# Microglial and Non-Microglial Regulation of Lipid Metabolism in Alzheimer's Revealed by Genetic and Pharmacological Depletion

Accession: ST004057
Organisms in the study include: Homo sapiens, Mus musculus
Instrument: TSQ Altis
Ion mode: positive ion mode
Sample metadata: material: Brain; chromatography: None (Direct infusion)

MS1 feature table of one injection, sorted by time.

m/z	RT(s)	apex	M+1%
804.0	54	4.2e5	-
648.3	54	4.1e5	-
873.9	54	3.9e5	-
958.9	54	3.7e5	-
586.8	54	3.6e5	-
665.9	54	3.4e5	-
634.7	54	3.4e5	-
643.2	54	3.4e5	-
968.1	54	3.3e5	-
662.5	54	5.4e5	-
543.2	54	5.1e5	-
520.3	54	4.5e5	-
893.6	54	4.4e5	-
978.4	54	4.2e5	-
979.5	54	4.1e5	97
600.7	54	4.1e5	-
716.4	54	3.8e5	-
941.4	54	3.5e5	-
935.1	54	3.4e5	-
555.9	55	5.3e5	-
592.3	55	5.2e5	-
614.5	55	5.1e5	-
823.8	55	4.2e5	-
913.5	55	4.2e5	92
540.4	55	3.9e5	-
974.6	55	3.4e5	-
674.3	55	8.7e5	-
733.9	55	4.7e5	-
672.4	55	4.5e5	-
535.1	55	4.5e5	-
528.5	55	4.2e5	-
610.2	55	4.1e5	-
531.4	55	4.0e5	-
579.4	55	3.8e5	-
887.6	55	3.4e5	-
963.6	55	3.3e5	-
653.3	56	9.2e5	-
656.4	56	5.4e5	-
810.0	56	4.9e5	-
702.5	56	4.6e5	-
